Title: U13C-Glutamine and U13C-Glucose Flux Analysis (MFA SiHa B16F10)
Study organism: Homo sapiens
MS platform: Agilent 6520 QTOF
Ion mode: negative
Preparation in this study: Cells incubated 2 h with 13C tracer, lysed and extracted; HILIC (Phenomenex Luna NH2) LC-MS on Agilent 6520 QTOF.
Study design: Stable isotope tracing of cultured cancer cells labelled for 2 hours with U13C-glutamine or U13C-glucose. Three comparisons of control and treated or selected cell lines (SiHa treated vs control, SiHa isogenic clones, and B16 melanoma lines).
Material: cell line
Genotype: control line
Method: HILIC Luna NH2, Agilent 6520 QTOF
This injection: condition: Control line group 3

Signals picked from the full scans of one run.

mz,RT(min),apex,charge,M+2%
136.938,4.63,1.1e3,-,-
198.074,4.65,3.2e3,-,-
269.241,4.65,1.4e3,-,-
297.238,4.66,1.1e3,-,-
271.226,4.68,1.9e3,-,-
794.551,4.70,1.2e3,-,-
428.181,4.71,1.1e3,-,-
594.511,4.71,1.1e3,-,-
849.600,4.73,1.6e3,-,-
365.118,4.73,1.4e3,-,-
359.118,4.73,1.3e3,-,-
243.059,4.73,1.2e3,-,-
253.122,4.75,2.2e3,-,-
156.063,4.75,1.4e3,-,-
212.072,4.76,2.1e3,-,-
271.223,4.76,1.6e3,-,-
912.577,4.76,1.1e3,-,-
841.568,4.80,1.6e3,-,-
479.175,4.81,1.8e3,-,-
286.102,4.81,1.8e3,-,-
234.045,4.81,1.3e3,-,-
304.035,4.81,1.0e3,-,-
168.065,4.83,1.3e3,-,-
205.159,4.85,1.0e3,-,-
821.567,4.86,1.6e3,-,-
241.215,4.86,1.3e3,-,-
840.563,4.88,2.9e3,-,-
849.577,4.88,1.2e3,-,-
93.035,4.90,2.1e3,-,-
253.124,4.90,1.9e3,-,-
311.122,4.90,1.2e3,-,-
793.552,4.91,2.8e3,-,-
739.512,4.91,2.4e3,-,-
289.053,4.93,3.4e3,-,-
373.129,4.93,2.9e3,-,-
518.227,4.93,2.8e3,-,-
766.527,4.93,2.5e3,-,-
827.613,4.93,2.1e3,1,-
377.147,4.93,1.3e3,-,-
177.039,4.93,1.2e3,-,-
299.090,4.95,2.6e3,-,-
349.151,4.95,2.1e3,-,-
895.611,4.95,2.1e3,1,-
120.040,4.95,2.0e3,-,-
177.042,4.95,1.5e3,-,-
852.561,4.95,1.0e3,1,-
819.565,4.96,1.9e3,-,-
319.112,4.96,1.9e3,-,-
130.192,4.96,1.4e3,-,-
842.573,4.98,1.6e3,-,-
220.057,4.98,1.4e3,-,-
356.142,4.98,1.4e3,-,-
247.048,4.98,1.1e3,-,-
921.633,5.00,1.4e3,-,-
156.065,5.00,1.1e3,-,-
720.497,5.00,9.9e2,1,-
301.095,5.01,1.5e3,-,-
291.100,5.01,1.2e3,-,-
768.535,5.01,9.7e2,-,-
869.584,5.03,9.9e2,1,-
345.121,5.05,2.0e3,-,-
272.102,5.05,1.6e3,-,-
220.052,5.05,1.5e3,-,-
367.105,5.05,1.3e3,-,-
103.055,5.05,1.1e3,-,-
922.637,5.05,1.0e3,-,-
318.138,5.06,1.4e3,-,-
319.118,5.08,1.5e3,-,-
388.160,5.08,1.1e3,-,-
347.086,5.08,9.7e2,-,-
483.197,5.10,1.5e3,-,-
173.117,5.10,1.3e3,-,-
818.565,5.11,3.3e3,-,-
173.115,5.11,1.6e3,-,-
194.048,5.11,1.5e3,-,-
304.141,5.11,1.3e3,-,-
442.161,5.13,1.4e3,-,-
174.954,5.13,1.0e3,-,-
303.133,5.15,2.9e3,-,-
383.146,5.15,1.9e3,-,-
373.166,5.15,1.3e3,-,-
318.131,5.15,1.3e3,-,-
390.155,5.16,3.3e3,-,-
338.036,5.16,1.7e3,-,-
913.600,5.16,1.1e3,-,-
376.143,5.18,3.4e3,-,-
287.103,5.18,1.4e3,-,-
415.151,5.18,1.3e3,-,-
142.065,5.18,1.3e3,-,-
391.145,5.18,1.2e3,-,-
299.084,5.20,3.2e3,-,-
892.591,5.20,1.5e3,-,-
349.147,5.20,1.4e3,-,-
286.099,5.20,1.1e3,-,-
407.160,5.21,1.9e3,-,-
391.139,5.21,1.6e3,-,-
342.144,5.23,2.9e3,-,-
465.169,5.23,2.5e3,-,-
335.116,5.23,2.5e3,-,-
146.028,5.23,1.9e3,-,-
331.267,5.23,1.8e3,-,-
269.127,5.23,1.7e3,-,-
148.154,5.23,1.1e3,-,-
960.643,5.23,9.7e2,1,-
239.075,5.25,3.1e3,-,-
867.581,5.25,2.8e3,-,-
246.074,5.25,1.8e3,-,-
322.009,5.25,1.1e3,-,-
442.150,5.25,9.9e2,-,-
310.123,5.26,2.3e3,-,-
249.030,5.26,1.6e3,-,-
502.202,5.26,1.5e3,-,-
324.111,5.26,1.4e3,-,-
429.163,5.26,1.2e3,-,-
247.043,5.28,2.1e3,-,-
421.177,5.28,1.1e3,-,-
242.014,5.28,1.0e3,-,-
441.132,5.30,2.2e3,-,-
291.102,5.30,1.5e3,-,-
241.037,5.30,1.2e3,-,-
286.100,5.30,1.0e3,-,-
265.147,5.31,2.5e3,-,-
415.155,5.31,1.6e3,-,-
443.136,5.33,1.5e3,-,-
194.049,5.33,1.4e3,-,-
487.175,5.35,1.8e3,-,-
245.127,5.35,1.3e3,-,-
329.099,5.35,1.1e3,-,-
389.310,5.35,1.1e3,-,-
868.589,5.36,1.5e3,-,-
642.211,5.36,1.3e3,1,-
483.212,5.36,1.2e3,-,-
282.039,5.36,1.1e3,-,-
299.083,5.38,2.4e3,-,-
233.092,5.38,2.3e3,-,-
225.068,5.40,1.9e3,-,-
875.599,5.40,1.0e3,-,-
641.209,5.41,3.3e3,-,-
152.042,5.41,2.8e3,-,-
171.102,5.41,2.5e3,-,-
256.237,5.41,1.0e3,-,-
168.021,5.41,1.0e3,-,-
373.121,5.43,1.1e3,-,-
336.896,5.43,1.0e3,-,-
741.525,5.45,2.1e3,-,-
460.176,5.45,2.0e3,-,-
557.239,5.45,1.4e3,-,-
159.100,5.45,1.3e3,-,-
359.120,5.45,1.1e3,-,-
301.095,5.46,2.6e3,-,-
360.117,5.46,2.3e3,-,-
387.165,5.48,3.1e3,-,-
256.235,5.48,1.1e3,-,-
416.149,5.48,1.1e3,-,-
150.040,5.50,3.1e3,-,-
372.109,5.50,2.3e3,-,-
374.124,5.50,1.6e3,-,-
223.049,5.51,1.8e3,-,-
188.033,5.53,1.6e3,-,-
255.120,5.53,1.3e3,-,-
317.067,5.53,9.8e2,-,-
346.089,5.53,9.8e2,-,-
301.094,5.55,1.8e3,-,-
335.125,5.55,1.6e3,-,-
468.158,5.55,1.2e3,-,-
465.164,5.56,1.8e3,-,-
161.045,5.56,1.0e3,-,-
673.496,5.56,1.0e3,-,-
292.889,5.58,9.8e2,-,-
171.136,5.60,1.6e3,-,-
146.028,5.63,1.7e3,-,-
481.076,5.63,1.6e3,-,-
329.099,5.63,1.2e3,-,-
502.200,5.65,2.0e3,-,-
220.059,5.65,1.0e3,-,-
230.045,5.65,1.0e3,-,-
752.530,5.68,1.1e3,-,-
135.031,5.70,1.3e3,-,-
186.973,5.70,1.1e3,-,-
322.012,5.70,1.0e3,-,-
317.120,5.71,1.3e3,-,-
199.170,5.73,1.0e3,-,-
672.495,5.76,2.6e3,1,-
726.582,5.76,9.8e2,-,-
661.268,5.78,1.8e3,-,-
176.981,5.80,1.1e3,-,-
789.583,5.83,3.2e3,-,-
208.071,5.83,2.3e3,-,-
468.153,5.83,1.4e3,-,-
135.034,5.83,1.3e3,-,-
807.567,5.85,1.2e3,-,-
177.041,5.86,1.6e3,-,-
352.083,5.88,1.0e3,-,-
546.131,5.88,1.0e3,-,-
174.954,5.90,1.7e3,-,-
806.562,5.91,2.1e3,-,-
152.040,5.93,1.5e3,-,-
329.096,5.93,1.3e3,-,-
289.056,5.95,2.1e3,-,-
416.144,5.95,1.6e3,-,-
